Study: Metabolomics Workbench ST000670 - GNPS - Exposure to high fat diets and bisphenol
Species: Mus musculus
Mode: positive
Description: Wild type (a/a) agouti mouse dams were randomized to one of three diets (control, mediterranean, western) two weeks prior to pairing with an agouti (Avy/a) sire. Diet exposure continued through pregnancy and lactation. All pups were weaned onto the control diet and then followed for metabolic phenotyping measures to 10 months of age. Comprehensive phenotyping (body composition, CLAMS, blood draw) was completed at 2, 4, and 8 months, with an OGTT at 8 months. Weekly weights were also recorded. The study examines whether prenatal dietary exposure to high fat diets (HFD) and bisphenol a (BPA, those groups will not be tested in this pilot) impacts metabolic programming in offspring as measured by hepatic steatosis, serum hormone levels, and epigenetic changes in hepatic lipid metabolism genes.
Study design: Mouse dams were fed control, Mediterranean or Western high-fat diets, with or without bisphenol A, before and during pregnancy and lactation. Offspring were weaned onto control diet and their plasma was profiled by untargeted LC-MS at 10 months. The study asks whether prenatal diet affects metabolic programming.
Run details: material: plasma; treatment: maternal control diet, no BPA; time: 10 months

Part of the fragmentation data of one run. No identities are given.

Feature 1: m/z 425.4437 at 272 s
> 70 %: [338.3407]
30–70 %: [88.1134]
10–30 %: [321.3163 / 396.3940]
≤ 10 %: [88.0756 / 165.0947 / 303.3049 / 396.3299]

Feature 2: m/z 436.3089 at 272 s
> 70 %: [149.0234 / 436.3112]
30–70 %: [338.3409 / 391.2807 / 394.2994]
10–30 %: [167.0321 / 321.3193 / 376.2928 / 412.3120 / 425.3671]
≤ 10 %: [57.0762 / 153.0493 / 261.1480 / 279.1572 / 303.3047 / 338.2458 / 390.2623 / 396.2631 / 396.3797 / 418.3369 / 425.4428]

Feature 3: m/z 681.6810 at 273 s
> 70 %: [344.3495]
10–30 %: [673.5255 / 681.6816]
≤ 10 %: [184.0723]

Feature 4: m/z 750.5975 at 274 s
> 70 %: [413.2649]
30–70 %: [344.3490]
10–30 %: [750.5936]
≤ 10 %: [681.6797]

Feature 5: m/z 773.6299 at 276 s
> 70 %: [436.3093]
10–30 %: [184.0732 / 394.3003 / 451.3769]
≤ 10 %: [391.2844 / 435.4021 / 436.4076 / 454.3204 / 496.3693]

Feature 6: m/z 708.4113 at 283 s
> 70 %: [708.4136]
10–30 %: [88.1137 / 643.2905]
≤ 10 %: [621.3108 / 706.1497]

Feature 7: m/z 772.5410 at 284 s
> 70 %: [708.4127]
30–70 %: [772.5465]
10–30 %: [184.0732]

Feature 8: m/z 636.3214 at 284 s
> 70 %: [566.2463 / 566.4523]
30–70 %: [510.1863]
10–30 %: [223.0517 / 454.1261]
≤ 10 %: [184.0730 / 215.1455 / 224.0534 / 272.2066 / 279.1163 / 280.1161 / 335.1787 / 336.1788 / 397.0555 / 453.1220 / 509.1829 / 570.2491 / 621.3070 / 626.3014]

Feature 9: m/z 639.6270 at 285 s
> 70 %: [622.3103]
30–70 %: [510.1879 / 566.2490]
10–30 %: [336.1822 / 453.1236 / 454.1272 / 509.1850 / 565.2474 / 623.3422]
≤ 10 %: [223.0534 / 224.0571 / 271.2073 / 272.2110 / 279.1163 / 280.1194 / 335.1785 / 398.0645 / 620.3242 / 621.3094 / 623.7358 / 623.7722 / 623.9390 / 624.1332 / 624.3234 / 624.5289]

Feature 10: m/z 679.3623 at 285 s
> 70 %: [679.3618]
10–30 %: [621.3085 / 666.3663]
≤ 10 %: [59.0637 / 433.1553 / 453.1241 / 509.1852 / 565.2460]

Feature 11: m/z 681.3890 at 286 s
> 70 %: [621.3083]
10–30 %: [509.1849 / 565.2473]
≤ 10 %: [271.2065 / 279.1153 / 335.1775 / 453.1225 / 679.3606]

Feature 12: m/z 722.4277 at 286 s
> 70 %: [621.3090 / 722.4260]
10–30 %: [102.1298 / 509.1833 / 565.2458]
≤ 10 %: [279.1153 / 335.1755 / 453.1217]

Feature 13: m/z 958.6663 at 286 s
> 70 %: [621.3086]
30–70 %: [722.4252]
≤ 10 %: [509.1858 / 565.2465]

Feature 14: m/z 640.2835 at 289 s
> 70 %: [623.3141]
10–30 %: [511.1904 / 567.2531]
≤ 10 %: [455.1275 / 510.1876 / 566.2495 / 622.3119]

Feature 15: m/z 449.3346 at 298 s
> 70 %: [59.0623]
30–70 %: [391.2816 / 436.3433 / 449.3353]
10–30 %: [149.0224 / 167.0316 / 279.1583 / 352.3533]
≤ 10 %: [209.0795 / 275.1649 / 419.3158 / 436.2955]

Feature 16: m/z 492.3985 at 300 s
> 70 %: [458.4174]
10–30 %: [102.1285 / 325.3092 / 363.1697 / 475.2942 / 492.4042]
≤ 10 %: [174.1490 / 251.0464 / 307.1089 / 419.2310]

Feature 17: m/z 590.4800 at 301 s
> 70 %: [590.4758]
30–70 %: [352.2505]
10–30 %: [334.2395 / 572.4653]
≤ 10 %: [124.0068 / 149.0339 / 165.0912 / 200.2367 / 251.0424 / 251.0704 / 252.2716 / 256.2555 / 307.1088 / 311.1065 / 348.2557 / 363.1692 / 366.2663 / 366.2861 / 367.3372 / 383.3320 / 385.3450 / 411.1105 / 413.1003 / 419.2351 / 458.4185 / 475.2963 / 492.2287 / 492.2678 / 492.3273 / 492.3461 / 492.3860 / 492.4070 / 530.1162 / 535.3518 / 548.1320 / 573.4025]

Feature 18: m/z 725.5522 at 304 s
> 70 %: [717.5494 / 725.5534]
30–70 %: [184.0730]
≤ 10 %: [643.2908]

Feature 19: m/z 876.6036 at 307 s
> 70 %: [758.5671]
10–30 %: [184.0733 / 413.2667 / 534.4857 / 599.5005 / 858.5948 / 876.6006]
≤ 10 %: [262.2521 / 414.2661 / 516.4750 / 696.5373 / 698.5268 / 859.5280]

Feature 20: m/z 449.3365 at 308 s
> 70 %: [59.0624 / 149.0226 / 391.2846]
30–70 %: [436.3433 / 449.3382]
10–30 %: [167.0341 / 279.1586 / 419.1643 / 425.3349]
≤ 10 %: [419.3114]

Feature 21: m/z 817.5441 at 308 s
> 70 %: [675.5421 / 798.5627 / 817.5468]
30–70 %: [184.0725 / 688.3920]
10–30 %: [219.1734 / 391.2825 / 632.3290 / 744.4573 / 780.5543]
≤ 10 %: [149.0239 / 163.1111 / 470.2308 / 496.3463 / 526.2949 / 576.2729 / 615.4366 / 800.5083 / 814.9518]

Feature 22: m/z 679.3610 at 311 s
> 70 %: [630.4439]
30–70 %: [571.3696 / 679.3619]
≤ 10 %: [59.0627 / 608.4619 / 619.1812]

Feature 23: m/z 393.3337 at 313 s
> 70 %: [149.0228]
30–70 %: [150.0254 / 393.3308]
10–30 %: [151.0273 / 167.0334 / 391.2817]
≤ 10 %: [168.0369 / 169.0389 / 279.1577 / 281.1642]

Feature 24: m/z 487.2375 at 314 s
> 70 %: [417.1571]
30–70 %: [433.3350 / 487.2302]
10–30 %: [147.0198 / 165.0323 / 433.4091 / 445.3715]
≤ 10 %: [147.1160 / 149.0225 / 159.0195 / 165.0908 / 191.1008 / 215.1562 / 223.0971 / 305.0362 / 361.0937 / 393.2873 / 398.2964 / 427.3509 / 433.3593]

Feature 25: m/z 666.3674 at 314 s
> 70 %: [616.1731 / 621.3064 / 666.3657]
10–30 %: [557.1622 / 608.4606]
≤ 10 %: [498.1469 / 509.1797 / 565.2463]

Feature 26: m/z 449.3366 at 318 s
> 70 %: [59.0615]
30–70 %: [149.0224 / 391.2821 / 436.3365 / 449.3349]
10–30 %: [167.0347 / 279.0957 / 436.3618]
≤ 10 %: [167.0450 / 219.0553 / 219.0764 / 279.1562]

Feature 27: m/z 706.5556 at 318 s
> 70 %: [184.0724 / 675.5444]
30–70 %: [706.5590]
10–30 %: [616.1688]
≤ 10 %: [185.0764 / 523.4940 / 615.1838 / 617.1760 / 675.4509]

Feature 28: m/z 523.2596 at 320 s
> 70 %: [159.0809 / 523.2587]
10–30 %: [131.0848 / 159.0196 / 215.0843 / 253.1225]
≤ 10 %: [57.0726 / 107.0492 / 128.0620 / 129.0702 / 131.0495 / 141.0686 / 144.0572 / 145.0641 / 271.1432]

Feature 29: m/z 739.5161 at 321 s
> 70 %: [707.5623 / 739.5092]
10–30 %: [523.2582 / 524.5007 / 648.4903 / 680.4400]
≤ 10 %: [494.4874 / 500.4746 / 518.4808 / 556.4530 / 621.3566 / 707.3828 / 707.4537]

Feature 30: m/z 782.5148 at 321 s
> 70 %: [758.5653]
30–70 %: [184.0724]
≤ 10 %: [219.1729 / 564.3385 / 617.4498 / 680.4316 / 739.5081]

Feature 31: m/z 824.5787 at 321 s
> 70 %: [824.5737]
30–70 %: [782.5662]
10–30 %: [184.0726 / 806.5654]
≤ 10 %: [641.4491 / 724.5405 / 758.5612 / 765.4373 / 765.4953]

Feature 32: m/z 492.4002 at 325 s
> 70 %: [366.3721]
10–30 %: [331.3365 / 349.3462 / 492.4039]
≤ 10 %: [102.1280 / 198.1824 / 251.0507 / 268.2641 / 296.2943 / 324.3619 / 363.1749 / 419.2350 / 447.3477 / 475.2953]

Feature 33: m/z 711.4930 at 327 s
> 70 %: [711.4920]
30–70 %: [704.5150]
10–30 %: [184.0732 / 701.5549]
≤ 10 %: [59.0624 / 528.4748 / 652.4657]

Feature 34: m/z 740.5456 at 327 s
> 70 %: [711.4883]
30–70 %: [740.5389]
10–30 %: [652.4677 / 701.5523 / 704.5166]
≤ 10 %: [88.1129 / 528.4730]

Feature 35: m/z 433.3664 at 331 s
> 70 %: [431.3762]
30–70 %: [433.3661]
10–30 %: [383.3307]
≤ 10 %: [127.0745 / 165.0902 / 166.0906 / 167.0704 / 235.1312 / 307.3033 / 427.3559]

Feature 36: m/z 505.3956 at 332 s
> 70 %: [471.3689]
30–70 %: [59.0620 / 429.3712 / 505.3970]
≤ 10 %: [167.0706]

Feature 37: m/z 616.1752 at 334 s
> 70 %: [616.1742]
10–30 %: [264.2680 / 557.1596]
≤ 10 %: [149.0221 / 219.0496 / 279.0926 / 282.2785 / 283.1713 / 391.2860 / 436.3446 / 436.3781 / 464.4182 / 464.4475 / 465.3829 / 482.3136 / 482.4438 / 497.1381 / 498.1440]

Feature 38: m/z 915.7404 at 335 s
> 70 %: [804.5522]
30–70 %: [184.0735]
10–30 %: [469.3649]
≤ 10 %: [469.3268]

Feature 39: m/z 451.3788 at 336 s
> 70 %: [451.3755]
30–70 %: [409.3288]
10–30 %: [57.0725 / 151.0741 / 163.0748 / 165.0906 / 177.0907 / 191.1058 / 251.1644 / 265.1779 / 279.1920 / 307.2274 / 321.2408 / 335.2629 / 373.3079 / 391.3215]
≤ 10 %: [59.0636 / 71.0867 / 85.1028 / 173.1306 / 179.1075 / 195.0986 / 205.1202 / 209.1203 / 215.1427 / 219.1355 / 223.1366 / 233.1509 / 237.1443 / 247.1693 / 261.1807 / 289.2149 / 293.2079 / 303.2270 / 317.2439 / 355.3012]

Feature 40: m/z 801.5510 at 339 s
> 70 %: [219.1741 / 801.5469]
30–70 %: [784.5221]
≤ 10 %: [203.1429 / 219.9225 / 220.0214 / 220.1420 / 220.2570 / 728.4611]
